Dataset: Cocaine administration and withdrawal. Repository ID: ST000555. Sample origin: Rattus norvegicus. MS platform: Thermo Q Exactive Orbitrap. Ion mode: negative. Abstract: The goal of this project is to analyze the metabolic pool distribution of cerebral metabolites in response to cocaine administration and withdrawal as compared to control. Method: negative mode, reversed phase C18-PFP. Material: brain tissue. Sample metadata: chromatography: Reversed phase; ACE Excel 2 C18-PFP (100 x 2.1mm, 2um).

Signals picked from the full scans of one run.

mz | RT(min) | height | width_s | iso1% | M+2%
300.6 | 5.11 | 5.9e3 | 3 | - | -
315.3 | 5.12 | 3.2e4 | 2 | - | -
900.6 | 5.12 | 1.9e4 | 2 | - | -
847.3 | 5.12 | 9.7e3 | 4 | - | -
740.3 | 5.12 | 9.6e3 | 4 | - | -
432.3 | 5.12 | 8.6e3 | 6 | - | -
665.3 | 5.12 | 7.4e3 | 7 | - | -
695.3 | 5.12 | 7.0e3 | 5 | - | -
456.2 | 5.12 | 6.7e3 | 11 | - | -
586.5 | 5.12 | 6.7e3 | 4 | - | -
845.6 | 5.12 | 6.0e3 | 3 | - | -
411.3 | 5.12 | 5.2e3 | 3 | - | -
626.4 | 5.12 | 5.2e3 | 6 | - | -
610.5 | 5.12 | 5.2e3 | 3 | - | -
329.3 | 5.12 | 3.5e4 | 2 | - | -
463.1 | 5.12 | 2.4e4 | 2 | - | -
301.2 | 5.12 | 2.2e4 | 3 | - | -
703.2 | 5.12 | 1.2e4 | 2 | - | -
287.1 | 5.12 | 1.0e4 | 1 | - | -
470.3 | 5.12 | 8.5e3 | 5 | - | -
834.7 | 5.12 | 7.8e3 | 5 | - | -
444.3 | 5.12 | 7.5e3 | 2 | - | -
421.2 | 5.12 | 7.1e3 | 7 | - | -
368.2 | 5.12 | 7.0e3 | 4 | - | -
472.2 | 5.12 | 6.4e3 | 5 | - | -
743.2 | 5.12 | 6.2e3 | 2 | - | -
999.1 | 5.12 | 6.2e3 | 3 | - | -
443.4 | 5.12 | 6.0e3 | 14 | - | -
373.3 | 5.12 | 5.6e3 | 8 | - | -
938.1 | 5.12 | 5.5e3 | 4 | - | -
647.5 | 5.12 | 5.2e3 | 3 | - | -
498.4 | 5.13 | 2.1e4 | 4 | 40 | -
233.2 | 5.13 | 2.1e4 | 2 | - | -
680.7 | 5.13 | 1.9e4 | 2 | - | -
876.2 | 5.13 | 1.4e4 | 5 | - | -
913.3 | 5.13 | 1.3e4 | 5 | - | -
393.4 | 5.13 | 8.3e3 | 4 | 41 | -
975.4 | 5.13 | 7.9e3 | 4 | - | -
369.3 | 5.13 | 7.5e3 | 5 | - | -
973.3 | 5.13 | 7.4e3 | 2 | - | -
698.2 | 5.13 | 7.2e3 | 3 | - | -
725.2 | 5.13 | 7.1e3 | 2 | - | -
476.3 | 5.13 | 6.2e3 | 5 | - | -
842.6 | 5.13 | 6.0e3 | 5 | - | -
337.2 | 5.14 | 3.8e4 | 2 | 22 | -
290.3 | 5.14 | 3.6e4 | 2 | - | -
679.2 | 5.14 | 2.7e4 | 3 | - | -
417.2 | 5.14 | 2.3e4 | 2 | - | -
740.7 | 5.14 | 1.7e4 | 3 | 67 | -
701.2 | 5.14 | 1.7e4 | 4 | 36 | -
288.1 | 5.14 | 1.6e4 | 2 | - | -
353.3 | 5.14 | 1.2e4 | 3 | - | -
755.2 | 5.14 | 9.7e3 | 2 | - | -
362.3 | 5.14 | 9.7e3 | 2 | - | -
565.4 | 5.14 | 9.5e3 | 2 | - | -
302.1 | 5.14 | 8.7e3 | 3 | - | -
721.2 | 5.14 | 7.7e3 | 5 | - | -
785.1 | 5.14 | 7.3e3 | 5 | - | -
863.9 | 5.14 | 7.3e3 | 3 | - | -
739.3 | 5.14 | 7.1e3 | 3 | - | -
715.1 | 5.14 | 7.1e3 | 3 | - | -
800.6 | 5.14 | 6.7e3 | 4 | - | -
613.4 | 5.14 | 6.2e3 | 3 | - | -
978.4 | 5.14 | 5.7e3 | 6 | - | -
994.1 | 5.14 | 5.7e3 | 2 | - | -
596.4 | 5.14 | 5.6e3 | 3 | - | -
539.6 | 5.14 | 5.6e3 | 2 | - | -
723.3 | 5.14 | 5.2e3 | 5 | - | -
448.4 | 5.14 | 3.8e4 | 2 | 40 | -
952.4 | 5.14 | 1.8e4 | 2 | - | -
304.3 | 5.14 | 1.6e4 | 2 | - | -
784.6 | 5.14 | 1.2e4 | 3 | - | -
129.1 | 5.14 | 8.8e3 | 15 | - | -
429.6 | 5.14 | 8.6e3 | 5 | - | -
652.5 | 5.14 | 6.9e3 | 8 | - | -
161.1 | 5.14 | 6.2e3 | 3 | - | -
677.2 | 5.14 | 5.9e3 | 10 | - | -
587.1 | 5.14 | 5.6e3 | 3 | - | -
435.4 | 5.14 | 5.2e3 | 6 | - | -
285.3 | 5.15 | 3.2e4 | 2 | - | -
235.2 | 5.15 | 3.1e4 | 2 | - | -
952.0 | 5.15 | 1.1e4 | 5 | - | -
890.2 | 5.15 | 8.4e3 | 7 | - | -
416.3 | 5.15 | 8.1e3 | 5 | - | -
774.8 | 5.15 | 7.9e3 | 6 | - | -
604.4 | 5.15 | 5.7e3 | 4 | - | -
601.1 | 5.15 | 5.7e3 | 3 | - | -
404.3 | 5.15 | 5.4e3 | 6 | - | -
392.3 | 5.16 | 4.0e4 | 2 | - | -
457.3 | 5.16 | 3.4e4 | 2 | - | -
381.3 | 5.16 | 2.6e4 | 2 | - | -
402.1 | 5.16 | 2.4e4 | 3 | - | -
805.5 | 5.16 | 1.5e4 | 3 | 52 | -
515.4 | 5.16 | 1.4e4 | 3 | 27 | -
958.0 | 5.16 | 1.2e4 | 2 | - | -
518.4 | 5.16 | 1.2e4 | 3 | - | -
422.2 | 5.16 | 8.5e3 | 2 | - | -
485.2 | 5.16 | 7.8e3 | 5 | - | -
767.2 | 5.16 | 7.2e3 | 4 | - | -
835.3 | 5.16 | 7.2e3 | 3 | - | -
